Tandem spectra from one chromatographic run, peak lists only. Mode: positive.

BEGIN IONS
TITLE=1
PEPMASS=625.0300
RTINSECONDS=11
393.9707 3
455.9855 4
475.9927 4
477.9896 5
540.0051 13
541.0081 4
558.0154 6
622.0281 100
623.0303 32
END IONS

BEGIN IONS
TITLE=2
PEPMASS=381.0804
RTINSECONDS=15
112.0895 17
112.8986 34
114.8949 48
201.9371 27
203.0517 100
212.8496 53
263.0890 17
356.1833 20
379.1191 52
381.0781 40
END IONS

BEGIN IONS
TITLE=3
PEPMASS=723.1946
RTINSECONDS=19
126.0539 6
138.0569 8
365.1049 14
366.1131 6
379.1187 53
380.1236 12
381.0784 100
382.0802 17
383.0779 8
622.0255 13
END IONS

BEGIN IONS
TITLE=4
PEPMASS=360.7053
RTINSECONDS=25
98.0596 33
126.0581 20
129.1030 49
147.0760 41
172.0989 28
186.1251 41
227.1057 23
244.1287 100
283.1760 34
312.1801 28
END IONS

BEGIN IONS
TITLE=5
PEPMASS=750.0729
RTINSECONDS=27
81.8819 4
127.0929 5
129.0519 100
130.0547 14
131.0592 7
291.0675 6
539.9993 5
602.0244 4
644.0096 12
711.9156 4
END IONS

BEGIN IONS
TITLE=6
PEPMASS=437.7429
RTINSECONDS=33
98.0601 39
116.0700 31
127.0876 76
129.1027 47
155.0814 73
173.0920 76
186.1227 54
244.1283 81
283.1758 100
380.2320 64
END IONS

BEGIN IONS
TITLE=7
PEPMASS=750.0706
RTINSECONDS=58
129.0527 100
130.0566 11
644.0057 13
689.9374 3
705.9755 4
END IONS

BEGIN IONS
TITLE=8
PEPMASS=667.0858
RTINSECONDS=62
393.9750 3
540.0018 11
622.0264 100
623.0311 20
624.0287 4
END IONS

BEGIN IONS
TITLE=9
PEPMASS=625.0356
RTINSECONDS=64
393.9702 3
475.9942 4
477.9883 6
540.0054 12
541.0080 5
558.0151 4
622.0285 100
623.0306 33
END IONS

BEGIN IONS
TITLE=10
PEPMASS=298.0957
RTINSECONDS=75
89.0580 9
100.9529 10
120.9097 10
136.0623 100
168.9193 10
218.8888 15
229.9406 11
235.8876 9
237.0065 10
244.8960 9
END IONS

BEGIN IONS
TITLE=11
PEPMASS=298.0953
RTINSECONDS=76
104.9754 10
105.0406 11
119.0976 14
136.0618 100
145.0181 16
193.0088 12
216.8886 10
218.8904 10
254.9100 11
271.0584 9
END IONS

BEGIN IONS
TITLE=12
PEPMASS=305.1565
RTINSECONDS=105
111.1169 7
174.0979 7
191.8918 7
241.8642 7
242.8918 6
274.8720 6
276.8962 7
280.0681 6
303.1388 7
305.1556 100
END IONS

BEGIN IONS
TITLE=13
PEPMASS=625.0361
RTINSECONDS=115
393.9696 4
455.9861 3
475.9928 4
477.9884 6
540.0052 13
541.0075 4
558.0142 4
622.0286 100
623.0312 32
END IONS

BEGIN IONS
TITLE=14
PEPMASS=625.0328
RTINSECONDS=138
393.9696 3
455.9872 3
475.9919 3
477.9873 5
540.0060 11
558.0157 5
622.0283 100
623.0312 34
END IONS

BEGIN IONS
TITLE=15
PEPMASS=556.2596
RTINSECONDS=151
127.0874 100
155.0824 89
213.1255 39
241.1175 30
252.1343 32
289.0284 20
305.1360 18
402.1871 30
499.2412 20
556.2598 22
END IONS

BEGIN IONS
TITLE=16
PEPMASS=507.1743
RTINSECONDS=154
100.9912 4
145.0184 16
163.0284 15
181.0378 4
255.0535 6
273.0649 100
274.0679 16
291.0748 62
292.0779 10
END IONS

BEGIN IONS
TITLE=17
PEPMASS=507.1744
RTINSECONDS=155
145.0172 12
163.0286 13
181.0398 4
255.0542 3
273.0649 100
274.0677 15
275.0675 3
291.0753 50
292.0771 8
END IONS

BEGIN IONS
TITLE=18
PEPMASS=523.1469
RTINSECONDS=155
116.9643 4
160.9900 11
179.0002 19
271.0270 13
287.0384 7
289.0371 100
290.0395 16
291.0392 9
307.0482 9
END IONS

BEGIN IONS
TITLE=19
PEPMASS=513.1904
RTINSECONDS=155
151.0348 9
173.0804 11
213.0221 7
257.0504 49
257.0986 8
258.0527 7
259.0752 8
279.0818 100
280.0857 14
385.0968 8
END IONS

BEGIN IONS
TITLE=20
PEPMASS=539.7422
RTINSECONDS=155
110.0716 100
116.0710 32
127.0863 95
155.0811 62
195.0865 33
213.1230 44
241.1168 35
252.1120 40
266.1245 32
392.1584 40
END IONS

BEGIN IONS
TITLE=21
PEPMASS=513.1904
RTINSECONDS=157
151.0340 12
173.0185 7
173.0807 10
213.0242 7
253.0541 10
256.0540 7
257.0500 46
258.0532 8
279.0819 100
280.0842 13
END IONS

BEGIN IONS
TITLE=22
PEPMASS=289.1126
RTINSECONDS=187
100.9911 15
115.0401 8
124.0462 20
126.0436 12
133.0519 9
145.0178 63
159.0673 19
163.0285 54
181.0623 100
273.0655 24
END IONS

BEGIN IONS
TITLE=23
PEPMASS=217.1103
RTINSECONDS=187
83.0497 25
99.0443 14
101.0601 25
111.0445 100
112.0479 9
113.0605 35
127.0760 21
155.0716 78
156.0746 8
173.0814 30
END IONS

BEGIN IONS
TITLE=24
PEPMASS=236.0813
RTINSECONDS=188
100.9912 24
111.0436 96
124.0476 34
133.0523 17
141.0224 19
145.0171 23
155.0708 100
163.0281 17
173.0815 83
217.1093 19
END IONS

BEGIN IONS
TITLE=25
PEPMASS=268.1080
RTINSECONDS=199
100.9909 24
111.0442 100
115.0755 60
145.0176 49
155.0708 42
163.0279 53
187.0971 24
199.0284 29
217.0388 28
255.0538 38
END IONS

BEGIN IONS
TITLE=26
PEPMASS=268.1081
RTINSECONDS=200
100.9913 29
111.0445 100
115.0759 48
141.0220 29
145.0174 72
155.0707 43
163.0282 61
167.0020 28
217.0387 26
255.0547 29
END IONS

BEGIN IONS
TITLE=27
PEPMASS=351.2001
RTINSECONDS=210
89.0602 100
133.0836 92
145.0159 64
169.0253 36
177.1145 62
178.1171 46
193.0955 53
203.0182 50
230.1428 56
239.0907 55
END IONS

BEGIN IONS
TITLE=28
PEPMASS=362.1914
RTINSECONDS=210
145.0475 27
163.0285 27
163.0507 25
172.0947 27
189.0430 45
191.0232 55
208.0575 27
233.0732 40
359.6777 49
362.1894 100
END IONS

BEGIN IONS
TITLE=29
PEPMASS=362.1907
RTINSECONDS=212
116.9654 20
123.0926 24
135.0819 20
143.0955 26
182.9701 20
215.0642 24
254.8598 23
338.8609 23
360.1907 23
362.1901 100
END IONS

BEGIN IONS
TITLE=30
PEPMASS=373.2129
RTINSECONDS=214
86.0961 74
101.0628 52
132.8887 47
133.0853 100
141.9799 46
145.0164 49
187.1038 57
233.0838 45
315.1433 50
327.1679 45
END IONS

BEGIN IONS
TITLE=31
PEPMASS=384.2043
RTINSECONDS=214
89.0581 8
133.0852 8
177.1139 10
179.0036 7
205.0184 8
207.0538 6
271.1600 6
315.1385 19
331.2171 8
384.2036 100
END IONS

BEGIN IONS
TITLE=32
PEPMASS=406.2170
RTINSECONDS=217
90.0602 3
133.0839 8
159.9938 3
177.1086 3
196.0898 4
199.0239 3
205.0914 4
301.0580 3
381.7030 6
406.2152 100
END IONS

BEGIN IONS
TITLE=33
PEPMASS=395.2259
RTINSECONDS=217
89.0605 62
133.0862 100
172.0969 24
173.0790 26
177.1124 32
199.0906 23
217.0894 24
239.0851 24
261.1236 25
393.2005 23
END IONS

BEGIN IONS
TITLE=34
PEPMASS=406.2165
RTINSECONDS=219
89.0588 39
90.0656 23
102.0685 25
133.0869 44
142.0959 22
177.1127 20
253.0506 23
261.0062 24
301.0583 27
406.2163 100
END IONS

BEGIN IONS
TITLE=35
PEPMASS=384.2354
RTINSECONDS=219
103.0796 30
155.0686 100
167.0815 32
173.0837 31
175.0500 78
193.0947 50
213.1066 44
259.1116 58
328.1178 30
365.1782 36
END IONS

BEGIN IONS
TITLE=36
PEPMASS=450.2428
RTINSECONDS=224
89.0596 8
133.0854 11
177.1100 9
234.1454 17
239.0922 21
287.1437 7
447.2207 10
447.7372 12
448.2751 7
450.2433 100
END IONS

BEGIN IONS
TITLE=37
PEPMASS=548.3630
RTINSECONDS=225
103.0756 100
104.0776 11
147.1020 25
191.1252 12
236.0814 22
239.0860 15
257.0981 8
511.2973 8
531.3415 14
548.3619 21
END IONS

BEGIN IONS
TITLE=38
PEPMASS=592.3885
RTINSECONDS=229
103.0754 100
104.0794 20
117.0942 9
133.0845 16
147.1020 68
177.1159 11
273.0652 8
575.3614 9
589.3013 8
592.3858 40
END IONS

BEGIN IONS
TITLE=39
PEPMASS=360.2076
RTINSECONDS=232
111.0459 16
127.0727 7
155.0712 23
173.0815 28
217.1090 14
317.1564 74
318.0479 7
318.1625 18
336.0582 8
360.2081 100
END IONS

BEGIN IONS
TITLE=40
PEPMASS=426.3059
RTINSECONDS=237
111.0448 31
155.0708 100
173.0816 69
187.0972 71
188.0996 13
217.1083 25
257.0992 72
261.1335 15
283.1153 25
426.3064 11
END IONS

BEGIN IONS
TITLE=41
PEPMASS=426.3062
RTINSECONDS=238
101.0597 20
111.0465 17
147.0996 14
155.0722 63
173.0798 100
187.0982 58
217.1078 23
257.0992 60
283.1146 24
283.1813 13
END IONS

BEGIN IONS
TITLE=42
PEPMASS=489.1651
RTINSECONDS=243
145.0186 11
163.0273 12
251.0806 100
252.0835 9
255.0545 12
273.0650 39
291.0750 25
317.0881 10
361.1156 37
489.1645 47
END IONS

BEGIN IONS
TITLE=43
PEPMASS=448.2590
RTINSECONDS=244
111.0453 17
127.0757 11
129.0536 8
155.0710 88
173.0812 100
217.1073 58
261.1330 10
405.2083 12
433.2067 8
448.2586 37
END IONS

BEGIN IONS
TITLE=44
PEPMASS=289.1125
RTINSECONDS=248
100.9910 22
119.0019 12
145.0178 100
163.0286 78
181.0388 23
181.0609 14
207.0539 12
251.0807 80
255.0535 26
273.0644 50
END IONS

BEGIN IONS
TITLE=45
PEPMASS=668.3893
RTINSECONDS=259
155.0698 4
173.0813 3
217.1072 2
261.1361 2
389.1784 3
433.2082 1
622.0289 7
625.3439 6
626.3420 2
668.3900 100
END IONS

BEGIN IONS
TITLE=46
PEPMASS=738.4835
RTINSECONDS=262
103.0759 100
104.0801 9
117.0920 7
133.0858 7
147.1015 68
148.1042 13
191.1283 12
235.1523 10
293.2014 6
738.4799 16
END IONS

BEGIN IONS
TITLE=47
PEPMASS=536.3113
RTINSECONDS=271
170.0920 7
251.0797 33
255.0535 9
273.0657 25
287.0802 9
305.0923 9
361.1179 36
397.1158 10
471.1512 7
536.3124 100
END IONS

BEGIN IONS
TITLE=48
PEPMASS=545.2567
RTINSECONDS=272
163.0287 29
187.0981 47
251.0810 90
255.0573 24
257.0504 78
273.0649 49
361.1162 66
397.1147 40
487.2133 68
545.2555 100
END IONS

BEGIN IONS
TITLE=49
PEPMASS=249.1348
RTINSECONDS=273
111.0446 100
115.0764 46
123.0105 22
141.0224 30
145.0177 39
155.0708 33
163.0292 55
185.0113 24
187.0959 31
199.0268 22
END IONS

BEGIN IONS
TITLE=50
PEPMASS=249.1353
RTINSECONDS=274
83.0503 18
100.9933 20
111.0440 100
115.0758 49
141.0237 22
145.0164 45
155.0709 41
163.0281 37
185.0107 18
203.0228 24
END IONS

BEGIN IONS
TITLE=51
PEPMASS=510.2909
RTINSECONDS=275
111.0442 38
115.0752 12
143.0718 13
155.0703 100
173.0812 56
187.0971 70
217.1074 60
219.0772 50
261.1338 30
276.0711 24
END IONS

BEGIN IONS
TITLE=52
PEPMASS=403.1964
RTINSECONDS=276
83.0501 17
97.0658 17
111.0448 15
115.0769 12
127.0791 15
155.0705 100
156.0736 13
183.1089 15
187.0953 19
252.0903 12
END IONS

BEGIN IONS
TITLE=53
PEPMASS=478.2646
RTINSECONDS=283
111.0452 19
129.0556 10
155.0703 100
156.0725 12
173.0815 49
217.1078 40
345.1475 11
390.1859 10
403.1865 12
434.2090 10
END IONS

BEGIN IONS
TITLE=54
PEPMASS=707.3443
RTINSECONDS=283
251.0804 21
273.0650 16
291.0746 9
317.0896 4
361.1172 32
362.1203 6
471.1529 5
489.1640 7
705.2643 100
707.3445 76
END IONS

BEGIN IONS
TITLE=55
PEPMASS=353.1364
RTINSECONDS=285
145.0174 61
155.0708 84
163.0285 53
173.0810 24
181.0390 22
181.0626 62
251.0797 100
273.0639 94
289.1124 24
291.0751 32
END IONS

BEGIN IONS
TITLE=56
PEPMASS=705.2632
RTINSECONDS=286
155.0710 25
187.0977 34
217.1084 19
251.0813 28
261.1346 19
273.0653 28
291.0725 14
361.1169 47
403.1970 36
705.2629 100
END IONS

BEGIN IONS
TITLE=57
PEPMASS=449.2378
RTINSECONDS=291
101.0598 21
111.0444 68
115.0757 26
129.0544 17
143.0704 24
155.0709 100
173.0811 59
187.0967 80
217.1073 36
245.1386 23
END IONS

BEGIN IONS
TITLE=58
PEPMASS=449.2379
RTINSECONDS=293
101.0609 19
111.0445 69
115.0754 29
143.0699 24
155.0709 100
173.0809 52
187.0967 74
217.1064 40
245.1359 23
433.2024 13
END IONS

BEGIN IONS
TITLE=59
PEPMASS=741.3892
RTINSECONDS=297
111.0443 25
133.0887 18
155.0708 100
173.0811 82
217.1071 66
261.1344 27
305.1609 25
389.1818 23
433.2055 25
477.2319 32
END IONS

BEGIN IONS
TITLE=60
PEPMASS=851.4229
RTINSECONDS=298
155.0707 3
156.0759 1
173.0807 2
217.1081 1
219.1122 1
261.1342 1
262.1377 1
390.1868 1
847.4665 2
851.4230 100
END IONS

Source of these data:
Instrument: maXis
Method: C18 reversed phase, positive mode, LC-MS/MS, maXis Impact
Run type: blank
Study: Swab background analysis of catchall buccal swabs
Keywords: Swab background
